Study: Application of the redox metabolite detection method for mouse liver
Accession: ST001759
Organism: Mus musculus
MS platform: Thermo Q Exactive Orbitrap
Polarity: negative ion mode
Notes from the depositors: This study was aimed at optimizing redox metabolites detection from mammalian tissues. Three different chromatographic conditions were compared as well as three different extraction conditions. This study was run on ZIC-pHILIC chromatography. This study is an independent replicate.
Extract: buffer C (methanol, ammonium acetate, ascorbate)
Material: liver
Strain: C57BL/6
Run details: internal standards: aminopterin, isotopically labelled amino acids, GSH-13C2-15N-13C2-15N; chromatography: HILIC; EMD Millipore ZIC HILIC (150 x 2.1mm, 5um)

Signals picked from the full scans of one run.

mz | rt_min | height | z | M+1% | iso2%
179.989 | 10.39 | 2.2e4 | - | - | -
425.018 | 10.39 | 2.2e4 | - | - | -
286.060 | 10.41 | 2.1e5 | - | - | -
391.004 | 10.41 | 7.2e4 | - | - | -
231.028 | 10.41 | 6.3e4 | - | - | -
387.020 | 10.41 | 2.3e4 | - | - | -
267.073 | 10.42 | 1.5e5 | - | - | -
368.056 | 10.42 | 1.3e5 | 1 | 26 | -
156.943 | 10.42 | 8.4e4 | - | - | -
239.035 | 10.42 | 4.1e4 | - | - | -
91.040 | 10.42 | 3.9e4 | - | - | -
140.978 | 10.42 | 3.4e4 | - | - | -
257.114 | 10.42 | 3.2e4 | - | - | -
123.009 | 10.42 | 3.1e4 | - | - | -
250.093 | 10.42 | 2.8e4 | - | - | -
74.994 | 10.42 | 2.8e4 | - | - | -
307.115 | 10.42 | 2.7e4 | - | - | -
188.057 | 10.42 | 2.5e4 | - | - | -
341.073 | 10.42 | 2.3e4 | - | - | -
113.036 | 10.42 | 2.2e4 | - | - | -
340.125 | 10.44 | 7.6e4 | - | - | -
351.057 | 10.44 | 7.5e4 | - | - | -
371.084 | 10.44 | 7.2e4 | - | - | -
570.107 | 10.44 | 3.3e4 | 2 | 41 | -
379.070 | 10.44 | 2.9e4 | - | - | -
103.004 | 10.46 | 5.0e4 | - | - | -
369.068 | 10.46 | 5.0e4 | - | - | -
297.107 | 10.46 | 4.1e4 | - | - | -
233.078 | 10.46 | 4.0e4 | - | - | -
386.067 | 10.46 | 3.9e4 | - | - | -
93.019 | 10.46 | 3.4e4 | - | - | -
278.999 | 10.46 | 3.2e4 | - | - | -
199.098 | 10.46 | 3.0e4 | - | - | -
184.961 | 10.46 | 2.8e4 | - | - | -
125.097 | 10.46 | 2.5e4 | - | - | -
103.999 | 10.46 | 2.5e4 | - | - | -
172.025 | 10.46 | 2.4e4 | - | - | -
380.048 | 10.46 | 2.3e4 | - | - | -
467.000 | 10.50 | 6.5e4 | - | - | -
236.988 | 10.50 | 5.0e4 | - | - | -
